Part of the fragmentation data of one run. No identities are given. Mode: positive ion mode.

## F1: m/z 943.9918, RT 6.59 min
{"peakList": [[189.1577, 192], [189.1822, 246], [201.1642, 309], [203.1814, 399], [207.1751, 1000], [208.1768, 215], [213.1637, 224], [215.1792, 187], [247.1713, 268], [251.0849, 206], [327.1921, 192], [359.7054, 203], [394.2989, 180], [395.0610, 255], [397.3142, 190], [409.3484, 418], [410.3445, 275], [411.3425, 187], [425.3394, 514], [427.3650, 212], [437.3412, 997], [438.3429, 880], [455.3525, 433], [467.3079, 293], [480.4758, 185], [544.3632, 223], [688.1328, 183], [943.9956, 535]]}

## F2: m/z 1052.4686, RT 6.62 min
{"peakList": [[275.1513, 33], [304.0483, 47], [327.1466, 51], [360.8899, 36], [365.2312, 42], [378.2062, 49], [379.1887, 39], [436.0854, 39], [461.6827, 62], [492.0949, 40], [495.2737, 33], [513.3762, 33], [540.3361, 34], [615.3172, 48], [637.3957, 54], [672.3612, 49], [692.2246, 34], [791.4749, 40], [799.6149, 34], [855.0163, 33], [882.0667, 50], [893.3685, 37], [992.4700, 101], [997.6389, 45], [1001.6041, 36], [1002.3633, 34], [1029.8955, 34], [1052.4642, 1000]]}

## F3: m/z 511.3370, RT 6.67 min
{"peakList": [[185.1284, 79], [187.1102, 87], [216.1338, 89], [225.1000, 94], [249.1499, 75], [267.1549, 647], [268.1613, 136], [291.1335, 74], [307.2422, 78], [317.2326, 83], [337.1986, 93], [361.2267, 82], [391.7736, 132], [433.9392, 78], [453.3386, 102], [467.3034, 90], [471.3550, 98], [472.3551, 202], [474.2497, 86], [477.3039, 92], [481.2871, 99], [481.3367, 79], [493.3250, 1000], [494.3332, 199], [499.3434, 136], [509.2796, 105], [509.3178, 327], [511.3366, 120]]}

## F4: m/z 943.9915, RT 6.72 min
{"peakList": [[187.1477, 76], [189.1623, 192], [191.1766, 89], [201.1659, 48], [203.1801, 255], [205.1585, 122], [207.1741, 213], [215.1851, 23], [249.1864, 43], [287.2017, 38], [325.2784, 23], [391.3334, 139], [392.3465, 30], [395.2866, 27], [409.3465, 1000], [410.3484, 340], [411.3582, 56], [427.3534, 192], [428.3570, 71], [437.3417, 221], [438.3427, 82], [455.3506, 227], [456.3502, 60], [457.3564, 26], [471.3440, 360], [472.3463, 102], [474.3670, 26], [943.9798, 30]]}

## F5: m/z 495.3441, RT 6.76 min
{"peakList": [[173.1348, 53], [189.0841, 58], [191.1745, 68], [203.0962, 49], [203.1494, 50], [207.1349, 53], [209.1563, 54], [225.1568, 57], [234.1885, 56], [251.1988, 109], [252.2074, 50], [258.1446, 50], [273.1872, 59], [290.2549, 49], [298.1560, 73], [305.2360, 70], [321.1537, 51], [322.1648, 44], [324.1623, 48], [344.6891, 44], [389.3033, 63], [390.7554, 53], [407.2114, 47], [446.2050, 57], [451.3575, 201], [452.3590, 57], [470.3732, 74], [495.3470, 1000]]}

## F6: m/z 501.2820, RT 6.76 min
{"peakList": [[187.0451, 135], [188.0426, 155], [188.1338, 138], [199.1245, 129], [204.1371, 117], [207.1484, 111], [221.1274, 184], [237.1596, 157], [251.1762, 142], [261.1754, 112], [265.1536, 154], [287.1757, 117], [305.2131, 415], [306.2110, 271], [307.1575, 123], [311.2005, 125], [320.2049, 176], [322.2303, 110], [328.8724, 114], [333.1983, 119], [337.2357, 633], [338.2343, 129], [387.2051, 116], [469.2534, 1000], [470.2571, 415], [483.3426, 175], [498.2552, 129], [501.2824, 368]]}

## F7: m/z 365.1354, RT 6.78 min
{"peakList": [[171.1176, 120], [175.1493, 99], [179.0524, 89], [182.1106, 147], [204.1641, 75], [226.1568, 194], [247.0886, 59], [255.2049, 127], [257.0701, 141], [268.1869, 84], [284.2923, 180], [350.3420, 84], [365.1356, 1000]]}

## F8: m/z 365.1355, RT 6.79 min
{"peakList": [[185.0094, 100], [216.1184, 52], [217.1928, 88], [243.0944, 111], [247.0076, 57], [269.1044, 63], [284.1160, 57], [284.2991, 56], [301.0640, 42], [308.2500, 40], [327.1823, 47], [330.3099, 33], [347.1573, 72], [362.9870, 24], [363.2923, 67], [365.1367, 1000]]}

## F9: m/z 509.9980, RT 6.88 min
{"peakList": [[195.1007, 1000], [219.0949, 518], [221.0739, 416], [224.1466, 464], [233.2149, 512], [259.0447, 452], [274.1149, 578], [279.1333, 759], [281.1442, 464], [291.2802, 434], [296.1901, 530], [302.1479, 434], [366.2391, 404], [397.1377, 548], [414.2639, 446], [433.9887, 723], [438.8449, 500], [439.2788, 434], [453.9711, 530], [465.2962, 747], [466.2809, 398], [467.2944, 518], [479.3139, 428], [490.3897, 440], [491.3105, 819], [494.2495, 434], [495.3360, 572], [507.3109, 644]]}

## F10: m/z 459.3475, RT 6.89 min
{"peakList": [[183.1174, 138], [189.1645, 117], [199.1473, 111], [203.1773, 130], [213.1635, 100], [226.1655, 103], [233.2228, 104], [235.1751, 99], [249.1802, 99], [251.1769, 125], [269.1883, 146], [279.2117, 99], [283.2164, 111], [289.2184, 116], [297.2144, 124], [299.2365, 127], [301.2147, 105], [303.2278, 166], [315.2315, 128], [395.3255, 108], [402.1826, 106], [413.3344, 162], [423.3241, 259], [424.3274, 102], [441.3380, 264], [442.3429, 128], [457.3656, 1000], [459.3422, 664]]}

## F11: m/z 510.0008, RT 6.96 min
{"peakList": [[175.1518, 104], [179.0852, 86], [195.0953, 106], [197.1289, 103], [205.2155, 106], [219.0096, 145], [239.0593, 100], [259.0878, 95], [281.1307, 104], [291.2189, 153], [305.2258, 109], [314.2223, 133], [318.0078, 115], [319.2042, 96], [338.1365, 100], [338.2067, 88], [369.2412, 121], [387.2326, 95], [390.2058, 104], [395.4803, 189], [424.4915, 173], [428.1458, 146], [460.2702, 87], [478.2953, 107], [479.2911, 98], [493.3261, 1000], [494.3261, 169], [508.3129, 108]]}

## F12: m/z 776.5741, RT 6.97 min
{"peakList": [[184.0727, 1000], [215.1418, 161], [267.1370, 190], [269.2240, 185], [283.1302, 198], [299.1067, 181], [301.1446, 379], [309.1855, 185], [329.1324, 190], [366.1755, 177], [380.0613, 194], [383.1944, 159], [387.2100, 165], [420.3400, 151], [436.7074, 175], [441.2730, 171], [469.3176, 185], [504.0792, 202], [546.1940, 153], [562.4467, 159], [591.3563, 159], [619.1240, 169], [657.0723, 187], [669.5894, 169], [693.9824, 681], [697.8774, 200], [720.5153, 194], [774.4546, 165]]}

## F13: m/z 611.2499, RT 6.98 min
{"peakList": [[248.9503, 148], [255.1156, 126], [301.1694, 115], [342.2621, 145], [345.2005, 146], [351.0223, 126], [368.2446, 133], [401.2793, 117], [481.2986, 160], [517.2202, 1000], [518.2253, 460], [519.2316, 302], [532.2098, 151], [535.2391, 128], [537.2515, 166], [540.2693, 186], [541.2719, 164], [565.2392, 166], [567.2703, 186], [568.2547, 286], [569.2719, 220], [570.2764, 146], [579.2283, 506], [580.2331, 151], [585.2665, 132], [593.2416, 305], [594.2552, 208], [609.2700, 302]]}

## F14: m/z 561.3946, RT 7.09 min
{"peakList": [[219.1110, 173], [228.1281, 210], [241.0706, 165], [249.1116, 229], [251.1331, 183], [255.1730, 151], [261.1724, 146], [262.1501, 169], [267.1210, 169], [274.1264, 229], [279.1598, 161], [297.1877, 208], [304.1682, 161], [337.0860, 161], [350.7835, 142], [361.2817, 151], [399.0540, 155], [410.2263, 247], [425.2729, 175], [443.3213, 196], [501.2478, 186], [508.2777, 194], [509.2616, 151], [513.3375, 171], [541.4390, 175], [557.3868, 155], [558.4158, 171], [561.3958, 1000]]}

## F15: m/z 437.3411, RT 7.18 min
{"peakList": [[169.0517, 279], [175.1470, 619], [185.1295, 250], [187.1452, 499], [189.1637, 292], [191.1809, 249], [197.1364, 407], [201.1684, 978], [203.1773, 1000], [213.1599, 396], [231.1746, 301], [231.2052, 243], [239.1769, 426], [241.1987, 422], [242.1956, 439], [243.2076, 542], [245.1542, 340], [255.2110, 639], [269.2253, 256], [285.1823, 327], [295.2440, 366], [301.2147, 334], [349.2920, 303], [353.2522, 303], [357.2734, 310], [391.3342, 854], [392.3408, 480], [437.3371, 815]]}

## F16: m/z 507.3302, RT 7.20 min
{"peakList": [[182.0981, 36], [193.1068, 24], [206.1091, 39], [217.2094, 29], [231.0795, 42], [260.1256, 36], [269.0616, 27], [281.1922, 42], [287.1982, 30], [295.1591, 23], [297.8629, 23], [325.2143, 23], [340.2206, 29], [340.7470, 52], [383.2780, 28], [388.3217, 31], [407.1910, 35], [421.2308, 25], [427.4289, 35], [445.3161, 35], [465.3020, 60], [466.2908, 26], [475.9500, 34], [487.3304, 31], [491.1768, 32], [504.4562, 26], [505.2869, 30], [507.3296, 1000]]}

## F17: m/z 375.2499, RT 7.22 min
{"peakList": [[203.1803, 172], [212.1390, 84], [265.1934, 90], [271.1146, 106], [275.2035, 190], [293.0913, 100], [313.1874, 103], [329.2052, 78], [339.1902, 70], [341.2188, 151], [355.0757, 100], [375.2497, 1000]]}

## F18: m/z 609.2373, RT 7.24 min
{"peakList": [[198.1350, 75], [249.1063, 69], [281.0649, 85], [305.0474, 89], [371.3063, 72], [385.0077, 79], [406.2049, 68], [427.3606, 71], [490.1963, 82], [494.2743, 72], [504.2336, 164], [505.2287, 113], [505.3749, 75], [533.2198, 150], [537.2545, 266], [538.2502, 92], [549.2138, 987], [550.2170, 438], [551.2195, 316], [552.2374, 125], [567.2581, 137], [576.6570, 101], [583.2523, 101], [591.2272, 158], [593.2392, 82], [594.2335, 122], [607.3719, 80], [609.2352, 1000]]}

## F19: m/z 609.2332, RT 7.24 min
{"peakList": [[268.1330, 139], [291.0193, 151], [477.2007, 144], [487.2134, 173], [491.2256, 134], [502.3521, 149], [504.2173, 226], [505.2226, 228], [531.2000, 129], [532.2064, 169], [533.2228, 203], [534.2203, 125], [537.2462, 240], [538.2492, 146], [549.2117, 917], [549.2664, 136], [550.2198, 817], [551.2216, 312], [552.2300, 183], [554.2527, 172], [562.3196, 153], [579.2277, 215], [581.2457, 136], [584.2075, 128], [593.2335, 146], [593.2628, 147], [607.3387, 132], [609.2347, 1000]]}

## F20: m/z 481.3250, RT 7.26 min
{"peakList": [[202.1088, 38], [247.2412, 40], [248.0946, 66], [253.1964, 55], [255.1194, 52], [261.1465, 46], [278.1486, 69], [280.2703, 55], [295.1937, 33], [300.9488, 64], [315.2660, 60], [318.2076, 37], [323.1219, 42], [326.1310, 43], [327.0982, 62], [351.1374, 41], [359.1449, 44], [369.1598, 52], [404.2029, 70], [422.2074, 40], [436.2718, 45], [448.2478, 49], [449.3099, 41], [461.3303, 34], [463.3241, 151], [467.3569, 50], [479.4561, 59], [481.3293, 1000]]}

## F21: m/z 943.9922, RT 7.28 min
{"peakList": [[177.1674, 100], [188.1520, 137], [189.1608, 141], [191.1817, 161], [197.1317, 104], [207.1695, 166], [222.1578, 134], [235.1693, 253], [271.2075, 113], [286.1404, 111], [407.3332, 202], [411.1744, 114], [423.3300, 106], [425.3419, 386], [426.3511, 216], [435.3269, 356], [436.3298, 130], [453.3389, 713], [454.3377, 186], [467.3093, 114], [469.3485, 165], [471.3447, 1000], [472.3540, 172], [503.1895, 109], [653.4686, 154], [682.6399, 311], [683.6284, 116], [943.9843, 298]]}

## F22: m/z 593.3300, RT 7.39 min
{"peakList": [[202.0908, 27], [213.1516, 27], [247.1431, 33], [255.0912, 38], [260.0494, 42], [275.1598, 29], [292.2067, 30], [329.1438, 27], [337.2063, 25], [353.2035, 33], [397.2704, 32], [399.1875, 32], [405.8624, 29], [424.2527, 25], [425.2345, 25], [426.3408, 29], [448.1737, 32], [465.3032, 31], [482.2787, 28], [498.3028, 45], [504.2982, 29], [515.2482, 26], [518.2318, 28], [522.3727, 33], [533.2650, 25], [563.3708, 39], [591.3731, 35], [593.3289, 1000]]}

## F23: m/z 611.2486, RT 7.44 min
{"peakList": [[209.1544, 140], [245.2014, 161], [245.2250, 146], [285.1905, 171], [313.2000, 151], [331.1289, 163], [333.2458, 164], [412.2503, 128], [443.2214, 143], [474.2345, 140], [478.2443, 218], [489.2148, 174], [497.2457, 137], [517.2090, 143], [533.2267, 751], [534.2173, 348], [535.2313, 161], [551.2348, 297], [552.2275, 434], [553.2256, 130], [561.2155, 491], [577.3643, 133], [579.2141, 153], [593.2367, 1000], [594.2431, 232], [595.2500, 151], [609.2688, 870], [609.3832, 156]]}

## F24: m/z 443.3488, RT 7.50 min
{"peakList": [[174.1053, 536], [185.0784, 586], [185.1262, 614], [187.1469, 600], [194.1955, 543], [209.2458, 614], [213.1365, 729], [226.1462, 1000], [236.1589, 700], [237.1067, 564], [241.1572, 907], [243.1384, 593], [262.1790, 750], [263.1969, 564], [270.2281, 557], [272.2180, 621], [279.1628, 564], [283.1701, 593], [287.2066, 536], [297.2097, 764], [327.1112, 600], [354.2158, 714], [381.2657, 543], [407.3204, 550], [423.3352, 579], [425.3351, 607], [440.3128, 564], [441.3036, 636]]}

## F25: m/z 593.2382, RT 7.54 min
{"peakList": [[183.1140, 55], [225.1141, 49], [280.2095, 71], [282.2789, 66], [292.2073, 52], [293.1989, 67], [305.1100, 52], [333.2371, 99], [351.2093, 85], [380.2010, 60], [385.2265, 57], [397.3618, 67], [477.3390, 56], [488.1928, 51], [489.2178, 64], [490.2290, 85], [517.2311, 75], [533.2189, 144], [533.3093, 55], [534.2256, 138], [535.3077, 63], [552.3395, 78], [553.2816, 129], [554.2841, 62], [565.2503, 65], [575.2449, 55], [591.3601, 63], [593.2405, 1000]]}

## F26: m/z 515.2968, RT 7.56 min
{"peakList": [[177.0850, 111], [201.1652, 138], [220.1306, 87], [221.2194, 92], [228.1807, 93], [245.0213, 153], [267.0864, 84], [294.2255, 102], [299.1964, 87], [302.1768, 89], [329.2191, 96], [333.2311, 98], [349.2759, 87], [351.2488, 1000], [352.2473, 216], [367.1781, 83], [378.2681, 125], [381.2330, 85], [387.2311, 175], [407.0345, 84], [407.3346, 106], [453.3327, 140], [455.3462, 87], [481.3412, 84], [495.3632, 142], [498.4236, 78], [498.4962, 83], [515.3030, 665]]}

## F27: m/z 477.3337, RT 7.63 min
{"peakList": [[176.0693, 96], [177.1299, 71], [186.1492, 80], [187.1439, 73], [197.1240, 70], [199.1522, 79], [207.1414, 90], [219.0930, 119], [227.1411, 123], [252.2384, 70], [263.0782, 89], [263.2376, 108], [271.1204, 68], [279.1314, 71], [281.1916, 69], [287.1729, 123], [303.1639, 177], [333.2613, 75], [343.2203, 73], [349.2129, 76], [369.2375, 87], [381.3348, 69], [393.3042, 81], [415.2906, 140], [419.9859, 95], [438.3234, 72], [474.3647, 104], [477.3376, 1000]]}

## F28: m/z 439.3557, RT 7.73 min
{"peakList": [[188.1449, 138], [189.1675, 773], [191.1813, 162], [198.1359, 200], [199.1451, 254], [201.1651, 521], [202.1706, 194], [203.1797, 1000], [206.2011, 156], [215.1795, 610], [217.1924, 256], [229.1933, 252], [235.1706, 171], [243.2083, 171], [247.1895, 156], [251.1462, 140], [255.2061, 231], [257.2276, 179], [261.1787, 188], [269.2261, 142], [273.1883, 151], [283.2438, 559], [284.2458, 245], [317.1774, 227], [344.8096, 150], [393.3583, 295], [394.3534, 182], [439.3598, 547]]}

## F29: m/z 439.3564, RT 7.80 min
{"peakList": [[171.1179, 322], [173.1305, 383], [175.1485, 320], [185.1314, 427], [187.1500, 339], [189.1604, 341], [199.1452, 228], [201.1628, 795], [202.1671, 189], [203.1801, 303], [211.1255, 206], [213.1644, 467], [214.1695, 197], [215.1781, 870], [217.1619, 200], [217.2036, 284], [219.1350, 219], [225.1634, 200], [227.1842, 200], [241.1993, 409], [243.2131, 286], [255.2122, 458], [257.2236, 203], [259.1686, 344], [301.2126, 247], [393.3529, 1000], [394.3463, 334], [439.3535, 538]]}

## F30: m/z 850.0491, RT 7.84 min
{"peakList": [[184.0738, 115], [198.9817, 27], [243.2110, 23], [246.1081, 21], [299.2611, 20], [328.8794, 20], [369.3419, 25], [395.3121, 81], [395.4046, 20], [396.3137, 34], [397.2202, 27], [417.3100, 22], [440.3753, 21], [458.2727, 24], [469.2667, 30], [481.2901, 20], [557.3239, 22], [575.3690, 21], [591.2575, 24], [591.5061, 38], [593.4528, 29], [601.4543, 24], [808.0004, 1000], [808.9982, 149], [810.0069, 43], [846.4581, 36], [847.4709, 53], [847.5953, 23]]}

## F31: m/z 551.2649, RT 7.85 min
{"peakList": [[177.1258, 85], [184.0713, 70], [237.0794, 66], [251.1520, 58], [260.2055, 68], [316.1212, 74], [319.1396, 73], [397.9605, 55], [411.2646, 71], [463.2398, 75], [466.3361, 62], [476.2187, 252], [477.2225, 83], [489.2742, 64], [495.3155, 67], [503.9548, 72], [513.2797, 79], [514.3629, 70], [517.3237, 64], [521.2573, 507], [522.2668, 118], [523.2581, 109], [531.2327, 75], [533.2525, 319], [534.2676, 70], [549.2500, 1000], [549.3403, 332], [551.2647, 953]]}

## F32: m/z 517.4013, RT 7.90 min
{"peakList": [[177.1622, 76], [189.1605, 261], [190.1679, 73], [191.1295, 83], [191.1778, 387], [203.1788, 1000], [204.1840, 86], [205.1917, 308], [207.1707, 88], [208.1730, 67], [215.1831, 121], [217.1923, 76], [218.2016, 69], [219.2133, 71], [231.2101, 94], [245.2215, 73], [249.1835, 112], [250.1917, 70], [303.2617, 68], [316.2726, 122], [393.3561, 79], [394.3539, 97], [411.3635, 561], [412.3667, 74], [434.1470, 73], [439.3585, 107], [479.3471, 292], [515.3363, 78]]}

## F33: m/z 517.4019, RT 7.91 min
{"peakList": [[177.1637, 120], [178.0931, 96], [189.1647, 233], [191.1798, 781], [192.1844, 136], [193.1236, 102], [201.1608, 156], [203.1786, 1000], [204.1838, 129], [206.1948, 164], [207.1773, 104], [221.1906, 103], [231.2137, 103], [233.2283, 94], [236.1762, 104], [247.1666, 114], [249.1840, 197], [259.2014, 97], [261.1809, 109], [293.1431, 96], [297.2594, 110], [301.2873, 100], [393.3552, 340], [405.0337, 96], [411.3626, 596], [412.3674, 128], [479.3432, 265], [515.3295, 253]]}

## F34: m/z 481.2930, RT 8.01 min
{"peakList": [[183.1145, 54], [197.8622, 62], [199.1464, 101], [213.0927, 86], [225.0366, 52], [225.0585, 51], [231.1611, 107], [243.1013, 56], [245.1570, 59], [269.0587, 72], [269.1930, 75], [299.0554, 68], [299.2677, 116], [309.1468, 50], [311.2885, 49], [330.1281, 50], [355.0063, 66], [355.2198, 463], [356.2271, 218], [357.2241, 75], [409.0001, 76], [421.3073, 41], [422.3057, 67], [435.2989, 77], [435.3477, 52], [463.3439, 56], [479.3526, 272], [481.2885, 1000]]}

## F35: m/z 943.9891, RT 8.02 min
{"peakList": [[189.0887, 168], [205.0914, 174], [260.1778, 168], [266.1362, 218], [279.1494, 189], [300.2835, 243], [301.2116, 191], [326.2711, 176], [352.0020, 176], [354.2617, 193], [398.2715, 283], [431.3133, 172], [439.3644, 229], [472.3067, 254], [481.2879, 361], [483.3402, 321], [484.3554, 218], [485.3129, 193], [497.3611, 172], [498.3058, 172], [511.3311, 191], [559.4029, 245], [566.0953, 191], [613.4020, 247], [643.8075, 218], [682.6284, 1000], [683.6332, 618], [941.4996, 229]]}

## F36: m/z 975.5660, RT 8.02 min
{"peakList": [[191.0957, 41], [219.1205, 43], [265.1160, 46], [320.2474, 43], [337.2787, 53], [401.2928, 54], [403.2448, 41], [411.3572, 284], [438.2579, 39], [449.3435, 50], [511.3856, 45], [512.3715, 50], [530.2879, 42], [550.2020, 45], [554.3498, 42], [561.3594, 53], [567.2127, 66], [580.4705, 42], [587.2990, 42], [593.2630, 40], [603.2599, 41], [637.2726, 50], [649.2749, 49], [680.4507, 44], [698.3372, 51], [943.6119, 46], [973.6945, 40], [975.5591, 1000]]}

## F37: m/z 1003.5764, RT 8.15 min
{"peakList": [[319.1989, 27], [341.1465, 28], [411.2703, 27], [438.2346, 29], [537.2224, 41], [555.2349, 139], [556.2415, 37], [559.2360, 27], [560.1850, 29], [572.6006, 27], [581.2095, 38], [582.2144, 50], [582.5477, 40], [583.5463, 34], [587.2581, 72], [588.2657, 29], [609.2772, 50], [613.2391, 65], [614.2432, 96], [631.2507, 1000], [632.2556, 429], [633.2582, 149], [647.2140, 34], [691.4017, 29], [788.9426, 27], [932.6089, 32], [934.6744, 30], [1001.6555, 31]]}

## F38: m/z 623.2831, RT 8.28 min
{"peakList": [[269.9498, 48], [299.1891, 48], [313.2756, 47], [317.1983, 49], [383.2379, 47], [476.2212, 141], [491.2076, 97], [501.2251, 145], [519.2349, 98], [520.2379, 169], [536.2406, 303], [537.2483, 113], [538.2562, 47], [545.2537, 108], [547.2220, 58], [561.2448, 57], [563.2581, 215], [563.3162, 51], [564.2571, 82], [565.2546, 60], [577.2480, 72], [579.2689, 93], [591.2217, 52], [591.2639, 86], [605.2830, 141], [621.2729, 58], [621.4381, 63], [623.2817, 1000]]}

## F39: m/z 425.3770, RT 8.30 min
{"peakList": [[185.1378, 322], [187.1474, 253], [189.1604, 495], [191.1096, 305], [191.1423, 257], [191.1796, 561], [201.1619, 259], [203.1434, 205], [203.1792, 403], [204.1806, 247], [205.1927, 1000], [206.1970, 245], [207.1693, 240], [214.1685, 294], [215.1799, 274], [217.1967, 646], [223.1451, 309], [229.1976, 205], [230.2003, 409], [231.1747, 202], [231.2180, 239], [255.2125, 290], [269.2277, 334], [283.2439, 282], [287.1974, 599], [288.2068, 268], [407.3636, 268], [425.3733, 538]]}

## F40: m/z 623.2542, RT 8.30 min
{"peakList": [[217.0577, 61], [356.1737, 63], [379.3293, 61], [439.2935, 62], [490.2031, 79], [491.2025, 80], [492.2207, 73], [502.2201, 125], [504.1952, 81], [517.1981, 77], [519.2379, 130], [529.2177, 77], [530.2018, 114], [531.1984, 60], [536.2459, 87], [545.2636, 129], [561.2510, 155], [563.2368, 115], [564.2585, 87], [573.2061, 376], [574.2146, 191], [579.2510, 99], [595.2626, 94], [605.2305, 132], [605.2681, 111], [606.2518, 92], [621.2670, 344], [623.2523, 1000]]}

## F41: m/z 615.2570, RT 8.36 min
{"peakList": [[184.1187, 58], [205.1595, 62], [243.1713, 62], [249.1847, 87], [251.0937, 64], [299.2072, 61], [312.1434, 67], [320.2035, 61], [331.1597, 67], [352.1295, 68], [401.1341, 57], [415.2608, 58], [467.3159, 76], [515.3113, 60], [536.3789, 78], [537.2613, 58], [538.2675, 67], [539.2402, 1000], [540.1262, 71], [540.2427, 417], [541.2341, 173], [554.3878, 73], [584.5615, 65], [596.5034, 57], [609.2682, 64], [612.4100, 212], [612.9108, 110], [613.4056, 267]]}

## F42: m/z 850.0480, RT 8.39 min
{"peakList": [[184.0713, 53], [197.0777, 33], [315.2322, 47], [358.1982, 46], [371.2162, 33], [399.2796, 40], [409.3311, 52], [410.3428, 43], [420.2996, 36], [427.1374, 33], [431.3413, 32], [437.3234, 429], [438.3354, 100], [438.3710, 58], [481.2856, 44], [573.4864, 40], [591.3986, 46], [666.6525, 41], [788.4494, 73], [789.4667, 41], [791.4861, 32], [792.4363, 36], [807.9976, 1000], [809.0073, 189], [833.5555, 40], [847.5417, 42], [847.5836, 36], [848.4765, 181]]}

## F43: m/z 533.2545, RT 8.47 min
{"peakList": [[177.0945, 61], [187.1511, 38], [210.0823, 41], [213.0621, 55], [221.1274, 43], [231.1321, 48], [236.1373, 42], [236.2019, 47], [257.2271, 58], [298.0666, 42], [331.1553, 56], [357.0763, 52], [378.1537, 39], [419.1930, 45], [433.1966, 50], [434.2236, 38], [434.2613, 41], [435.2507, 124], [447.2169, 62], [461.2335, 81], [461.2574, 80], [463.2832, 61], [473.2287, 43], [507.2367, 74], [507.2828, 107], [508.2800, 115], [515.2401, 64], [533.2546, 1000]]}

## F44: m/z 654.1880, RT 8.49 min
{"peakList": [[179.0768, 43], [184.1326, 34], [210.1093, 34], [254.2583, 35], [265.0927, 50], [397.4221, 32], [408.1872, 36], [425.2410, 35], [494.1536, 65], [496.1423, 40], [520.1254, 40], [521.1327, 82], [521.3214, 39], [522.1387, 39], [523.1313, 45], [538.1783, 33], [539.2399, 172], [540.2450, 109], [541.2415, 42], [575.2661, 34], [594.1689, 1000], [595.1707, 412], [595.2432, 32], [596.1627, 269], [597.1630, 60], [615.2624, 33], [635.2852, 45], [652.2891, 30]]}

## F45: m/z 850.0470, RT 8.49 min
{"peakList": [[184.0719, 66], [266.1729, 40], [267.2608, 33], [269.2204, 38], [323.2047, 42], [355.2404, 40], [393.3162, 38], [394.0440, 32], [409.3332, 31], [411.3144, 37], [437.3230, 171], [438.3004, 32], [450.3501, 33], [460.1482, 38], [573.4747, 50], [577.5135, 42], [591.2567, 36], [728.4526, 35], [753.4431, 32], [784.5482, 36], [789.4561, 37], [791.4427, 33], [799.5640, 36], [807.9995, 1000], [808.9971, 240], [810.0014, 61], [833.4244, 31], [848.4708, 49]]}

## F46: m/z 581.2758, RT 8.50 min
{"peakList": [[177.0529, 40], [184.0768, 60], [206.1187, 31], [223.1417, 29], [296.0772, 31], [317.1963, 31], [409.2645, 36], [421.2523, 36], [435.2205, 35], [476.2150, 98], [477.2282, 49], [489.2190, 40], [503.2426, 41], [521.2523, 86], [522.2539, 100], [535.2083, 30], [535.2473, 29], [537.2827, 64], [542.8490, 31], [549.2480, 1000], [550.2564, 424], [551.2574, 89], [552.2578, 39], [553.2781, 114], [554.2813, 58], [579.2146, 33], [579.2532, 57], [581.2742, 841]]}

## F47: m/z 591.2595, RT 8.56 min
{"peakList": [[222.0737, 19], [242.1669, 25], [296.2571, 19], [298.1776, 19], [301.2049, 26], [309.2817, 24], [310.2358, 21], [319.2148, 46], [321.2112, 18], [326.1691, 17], [332.1480, 18], [355.2203, 26], [447.2068, 22], [463.2290, 19], [482.2818, 35], [489.1983, 23], [531.2391, 146], [531.3406, 32], [532.2456, 34], [533.2559, 261], [534.0948, 21], [534.2495, 92], [547.2637, 54], [554.4360, 19], [565.2767, 26], [578.4443, 20], [589.4313, 57], [591.2578, 1000]]}

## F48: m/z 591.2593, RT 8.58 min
{"peakList": [[184.1086, 35], [205.1959, 35], [212.0964, 38], [235.1371, 64], [249.2201, 38], [262.1452, 38], [263.1223, 36], [281.1432, 43], [282.1401, 40], [319.2215, 65], [355.1481, 32], [435.2206, 38], [446.2267, 43], [460.2542, 32], [479.2253, 49], [487.2589, 48], [518.2322, 32], [529.4601, 34], [531.3312, 58], [532.2437, 36], [532.3465, 41], [533.2577, 327], [533.3890, 52], [534.2764, 74], [563.2167, 32], [589.3525, 33], [589.4430, 142], [591.2623, 1000]]}

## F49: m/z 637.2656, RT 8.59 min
{"peakList": [[190.0513, 96], [199.1512, 95], [313.2742, 110], [337.7124, 93], [452.2233, 176], [465.2461, 129], [475.2021, 129], [477.3454, 122], [491.2076, 519], [492.2128, 353], [503.2327, 102], [507.2575, 133], [508.2772, 106], [523.2341, 98], [534.2665, 131], [550.2559, 1000], [551.2591, 552], [552.2640, 115], [563.3751, 112], [575.2702, 126], [577.2519, 281], [577.3729, 100], [580.2609, 95], [593.2670, 115], [595.2896, 173], [635.2800, 120], [635.4327, 155], [635.4865, 135]]}

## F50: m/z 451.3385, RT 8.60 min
{"peakList": [[185.1312, 52], [191.1433, 41], [194.0468, 64], [201.1615, 48], [203.1773, 49], [209.1317, 56], [224.1082, 53], [225.1224, 39], [269.2339, 42], [301.1779, 52], [325.2439, 56], [349.0998, 56], [349.2862, 39], [389.2253, 76], [392.3632, 44], [404.3606, 37], [409.3204, 79], [416.2972, 46], [448.3120, 48], [449.3495, 37], [451.3394, 1000]]}

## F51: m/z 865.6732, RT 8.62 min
{"peakList": [[437.3232, 278], [438.3298, 69], [451.3391, 1000], [452.3416, 216], [453.3436, 45]]}

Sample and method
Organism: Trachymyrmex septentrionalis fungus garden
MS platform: maXis
Material: fungus garden
Method: C18 reversed phase, ESI, maXis Q-TOF
Extract: dichloromethane/methanol
Dataset: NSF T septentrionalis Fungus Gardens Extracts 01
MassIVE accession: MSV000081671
